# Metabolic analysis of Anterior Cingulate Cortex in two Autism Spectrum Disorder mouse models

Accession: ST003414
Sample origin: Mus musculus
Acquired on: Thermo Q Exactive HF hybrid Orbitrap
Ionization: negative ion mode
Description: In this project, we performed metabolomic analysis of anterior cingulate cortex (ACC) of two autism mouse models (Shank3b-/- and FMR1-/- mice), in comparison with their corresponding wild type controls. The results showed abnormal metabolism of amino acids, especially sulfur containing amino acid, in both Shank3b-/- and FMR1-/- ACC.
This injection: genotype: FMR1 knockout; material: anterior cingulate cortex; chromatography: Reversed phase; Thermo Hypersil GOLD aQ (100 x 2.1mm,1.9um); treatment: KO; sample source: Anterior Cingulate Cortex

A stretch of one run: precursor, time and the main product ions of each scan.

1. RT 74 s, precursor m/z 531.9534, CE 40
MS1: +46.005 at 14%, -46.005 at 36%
{"peaks": [[78.960, 6], [79.958, 7], [92.928, 6], [105.896, 4], [124.008, 100], [145.063, 6], [271.005, 12], [273.187, 4], [302.299, 5], [375.420, 4]]}

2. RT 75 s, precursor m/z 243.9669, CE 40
{"peaks": [[78.959, 7], [79.958, 10], [88.041, 3], [96.970, 5], [99.926, 12], [124.008, 100], [132.031, 9], [168.028, 5], [169.987, 2], [243.966, 2]]}

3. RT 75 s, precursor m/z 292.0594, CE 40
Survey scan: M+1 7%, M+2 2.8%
{"peaks": [[79.958, 9], [124.008, 100], [145.062, 7], [292.059, 4]]}

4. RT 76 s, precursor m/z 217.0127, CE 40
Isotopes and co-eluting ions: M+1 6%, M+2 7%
{"peaks": [[89.025, 100]]}

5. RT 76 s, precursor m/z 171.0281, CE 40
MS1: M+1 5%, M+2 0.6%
{"peaks": [[89.025, 100]]}

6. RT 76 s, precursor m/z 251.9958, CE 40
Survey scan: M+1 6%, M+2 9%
{"peaks": [[78.959, 3], [79.958, 11], [89.025, 7], [124.008, 100], [140.013, 2], [154.013, 7]]}

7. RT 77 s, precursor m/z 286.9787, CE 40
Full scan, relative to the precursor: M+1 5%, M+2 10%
{"peaks": [[78.959, 2], [79.958, 11], [124.008, 100]]}

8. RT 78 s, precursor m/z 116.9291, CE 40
{"peaks": [[74.025, 1], [99.926, 32], [100.926, 1], [116.929, 100]]}

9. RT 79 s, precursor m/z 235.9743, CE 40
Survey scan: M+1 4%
{"peaks": [[59.014, 100], [124.008, 24], [154.062, 2], [191.984, 8], [208.951, 3], [235.974, 5]]}

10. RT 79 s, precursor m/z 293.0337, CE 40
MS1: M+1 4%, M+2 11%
{"peaks": [[78.959, 3], [79.958, 11], [88.041, 14], [124.008, 100], [130.063, 4]]}

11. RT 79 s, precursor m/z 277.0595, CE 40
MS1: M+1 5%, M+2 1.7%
{"peaks": [[79.958, 9], [88.041, 6], [124.008, 100], [130.063, 2], [235.037, 3], [277.060, 3]]}

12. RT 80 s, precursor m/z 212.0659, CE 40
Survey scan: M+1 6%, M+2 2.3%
{"peaks": [[88.041, 100], [112.052, 2], [114.056, 2], [130.063, 24]]}

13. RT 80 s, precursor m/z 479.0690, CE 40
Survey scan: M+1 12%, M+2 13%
{"peaks": [[59.014, 4], [88.041, 100], [112.052, 3], [114.056, 2], [128.035, 5], [130.062, 49], [212.065, 11], [241.092, 4], [257.065, 2], [283.114, 20], [299.087, 4], [302.283, 2]]}

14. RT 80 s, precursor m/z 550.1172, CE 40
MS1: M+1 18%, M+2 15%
{"peaks": [[51.985, 3], [88.041, 100], [112.052, 5], [128.035, 10], [130.062, 41], [141.923, 4], [241.092, 6], [283.114, 16], [299.087, 8], [302.293, 7], [327.400, 4]]}

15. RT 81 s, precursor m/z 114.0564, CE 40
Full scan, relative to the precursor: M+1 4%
{"peaks": [[66.035, 3], [86.025, 2], [97.932, 1], [112.041, 1], [114.056, 100]]}

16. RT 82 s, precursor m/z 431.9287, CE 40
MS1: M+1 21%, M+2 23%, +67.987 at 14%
{"peaks": [[59.014, 100], [152.045, 6], [191.984, 9], [235.974, 76], [306.303, 6]]}

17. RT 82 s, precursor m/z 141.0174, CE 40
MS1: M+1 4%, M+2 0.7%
{"peaks": [[59.014, 100]]}

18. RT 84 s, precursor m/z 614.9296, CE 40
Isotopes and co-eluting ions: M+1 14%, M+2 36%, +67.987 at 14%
{"peaks": [[51.956, 4], [53.933, 4], [59.014, 100], [141.017, 90], [223.020, 17], [238.995, 7], [302.284, 7], [320.998, 12], [341.056, 5]]}

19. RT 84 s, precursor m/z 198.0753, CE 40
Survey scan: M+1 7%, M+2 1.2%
{"peaks": [[59.014, 3], [88.041, 5], [116.072, 100]]}

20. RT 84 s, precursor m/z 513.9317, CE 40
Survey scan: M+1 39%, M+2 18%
{"peaks": [[59.014, 100], [80.964, 4], [141.017, 30], [180.812, 3], [191.985, 8], [235.974, 75], [302.300, 6], [317.977, 15], [382.263, 3]]}

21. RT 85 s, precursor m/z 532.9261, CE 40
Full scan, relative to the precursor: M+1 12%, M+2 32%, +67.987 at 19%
{"peaks": [[59.014, 100], [90.996, 6], [141.017, 74], [156.991, 23], [238.994, 10], [302.301, 19], [459.161, 7]]}

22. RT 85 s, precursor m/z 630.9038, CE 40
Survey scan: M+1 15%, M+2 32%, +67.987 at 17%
{"peaks": [[59.014, 100], [69.964, 7], [141.017, 83], [156.991, 27], [238.994, 24], [302.286, 6], [336.969, 12]]}

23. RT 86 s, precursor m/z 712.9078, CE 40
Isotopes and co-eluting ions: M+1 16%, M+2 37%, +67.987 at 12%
{"peaks": [[59.014, 100], [141.017, 85], [207.932, 7], [223.019, 17], [238.993, 14], [275.721, 8], [302.305, 9], [320.996, 21], [336.971, 8]]}

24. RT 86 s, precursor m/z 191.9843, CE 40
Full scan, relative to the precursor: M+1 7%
{"peaks": [[59.014, 100], [80.038, 2], [81.046, 3], [90.924, 2], [107.926, 5], [108.924, 2], [137.139, 2]]}

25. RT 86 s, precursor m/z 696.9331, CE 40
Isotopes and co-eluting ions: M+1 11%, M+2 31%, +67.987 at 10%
{"peaks": [[59.014, 85], [66.053, 10], [134.983, 10], [141.017, 100], [208.908, 9], [223.022, 16], [238.996, 12], [302.296, 28], [305.023, 20], [441.663, 12]]}

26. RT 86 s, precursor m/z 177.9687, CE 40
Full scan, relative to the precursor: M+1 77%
{"peaks": [[59.014, 100], [78.959, 3], [79.958, 3], [80.965, 3], [90.924, 3], [91.921, 2], [91.932, 5], [96.970, 8], [151.952, 3]]}

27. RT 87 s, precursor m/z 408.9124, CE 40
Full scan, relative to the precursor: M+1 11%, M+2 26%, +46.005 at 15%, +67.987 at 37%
{"peaks": [[59.014, 100], [90.031, 17], [156.991, 53], [172.945, 22], [212.910, 19], [247.860, 17], [302.284, 26]]}

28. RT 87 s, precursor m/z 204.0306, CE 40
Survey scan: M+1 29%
{"peaks": [[59.014, 9], [121.916, 4], [129.905, 5], [161.894, 6], [162.894, 6], [204.031, 100]]}

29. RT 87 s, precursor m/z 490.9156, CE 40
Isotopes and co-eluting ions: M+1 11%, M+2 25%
{"peaks": [[59.014, 100], [128.117, 14], [141.018, 37], [156.991, 51], [163.118, 13], [170.914, 12], [294.904, 18], [302.297, 21]]}

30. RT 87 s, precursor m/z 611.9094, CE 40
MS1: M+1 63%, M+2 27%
{"peaks": [[59.014, 100], [73.067, 16], [103.122, 16], [141.018, 34], [213.127, 17], [235.975, 58], [302.297, 27], [317.975, 20], [401.439, 21]]}

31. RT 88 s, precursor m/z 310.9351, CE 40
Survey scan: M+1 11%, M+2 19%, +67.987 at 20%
{"peaks": [[59.014, 100], [129.908, 24], [156.992, 32], [195.017, 21]]}

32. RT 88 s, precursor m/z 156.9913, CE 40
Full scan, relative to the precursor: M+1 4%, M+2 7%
{"peaks": [[59.014, 100]]}

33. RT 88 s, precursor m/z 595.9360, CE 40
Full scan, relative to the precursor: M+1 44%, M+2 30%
{"peaks": [[55.942, 28], [59.014, 94], [72.932, 30], [93.869, 26], [104.997, 28], [141.017, 50], [235.975, 77], [273.336, 26], [302.288, 100]]}

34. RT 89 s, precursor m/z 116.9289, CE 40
{"peaks": [[99.926, 33], [100.926, 3], [116.929, 100]]}

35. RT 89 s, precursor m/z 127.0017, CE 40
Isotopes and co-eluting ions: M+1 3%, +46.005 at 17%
{"peaks": [[59.014, 100], [94.100, 8]]}

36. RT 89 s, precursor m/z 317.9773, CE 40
{"peaks": [[59.014, 100], [141.017, 7], [191.985, 12], [235.974, 59], [302.293, 6]]}

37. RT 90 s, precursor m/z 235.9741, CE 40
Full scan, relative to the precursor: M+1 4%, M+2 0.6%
{"peaks": [[59.014, 100], [191.985, 7], [208.951, 3], [235.974, 5]]}

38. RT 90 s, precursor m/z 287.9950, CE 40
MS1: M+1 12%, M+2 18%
{"peaks": [[56.283, 15], [59.014, 100], [59.902, 14], [84.857, 15], [101.140, 14], [106.321, 14]]}

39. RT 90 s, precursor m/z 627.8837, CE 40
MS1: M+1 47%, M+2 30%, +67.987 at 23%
{"peaks": [[59.014, 80], [138.101, 57], [235.973, 63], [302.281, 100], [375.155, 55], [430.293, 58]]}

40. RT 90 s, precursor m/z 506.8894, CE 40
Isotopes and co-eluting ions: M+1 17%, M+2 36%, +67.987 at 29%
{"peaks": [[59.014, 100], [75.106, 49], [156.991, 49], [302.296, 91], [396.432, 56]]}

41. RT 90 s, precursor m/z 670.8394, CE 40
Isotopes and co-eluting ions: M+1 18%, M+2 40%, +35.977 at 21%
{"peaks": [[59.014, 73], [141.017, 49], [228.787, 35], [302.286, 100], [376.907, 83], [425.476, 38], [599.155, 40]]}

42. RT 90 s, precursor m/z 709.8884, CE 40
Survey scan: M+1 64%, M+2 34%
{"peaks": [[52.020, 39], [59.014, 89], [68.932, 39], [133.990, 41], [163.903, 41], [184.996, 40], [190.180, 37], [235.973, 100], [290.085, 39], [302.278, 90], [302.311, 75]]}

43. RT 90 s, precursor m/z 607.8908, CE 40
{"peaks": [[58.381, 34], [59.014, 100], [59.807, 35], [63.174, 45], [115.273, 37], [151.327, 34], [181.778, 40], [267.490, 44], [285.617, 39], [383.328, 39]]}

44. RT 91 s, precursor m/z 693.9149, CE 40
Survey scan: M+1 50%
{"peaks": [[53.907, 77], [83.096, 73], [145.966, 74], [377.288, 92], [662.174, 100]]}

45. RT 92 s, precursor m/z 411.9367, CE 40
{"peaks": [[59.014, 100], [208.940, 23], [234.976, 22], [235.974, 51], [264.752, 17], [302.281, 33], [380.471, 19]]}

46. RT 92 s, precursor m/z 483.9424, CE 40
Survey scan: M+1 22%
{"peaks": [[59.014, 100], [83.940, 52], [86.906, 48], [101.135, 62], [111.960, 52], [157.146, 55], [202.243, 60], [228.107, 61], [303.968, 59], [470.164, 56]]}

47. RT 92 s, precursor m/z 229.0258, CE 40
{"peaks": [[51.887, 7], [52.358, 8], [56.191, 7], [58.099, 8], [94.568, 7], [122.654, 9], [128.931, 7], [145.099, 21], [157.353, 8], [229.026, 100]]}

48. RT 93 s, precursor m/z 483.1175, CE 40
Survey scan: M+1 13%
{"peaks": [[59.014, 81], [145.014, 100], [225.241, 38], [239.276, 36], [461.188, 36]]}

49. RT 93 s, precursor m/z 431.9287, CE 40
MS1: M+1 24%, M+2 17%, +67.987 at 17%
{"peaks": [[59.014, 100], [70.902, 5], [76.027, 6], [191.984, 11], [235.974, 89], [302.303, 14]]}

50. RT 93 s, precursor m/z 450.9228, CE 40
{"peaks": [[59.014, 100], [112.988, 49], [123.155, 31], [145.015, 68], [156.992, 37], [236.173, 30], [302.304, 46], [401.033, 37]]}

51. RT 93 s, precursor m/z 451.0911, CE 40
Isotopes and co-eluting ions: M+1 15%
{"peaks": [[59.014, 59], [112.988, 35], [145.014, 35], [156.991, 40], [302.294, 70], [451.092, 100]]}
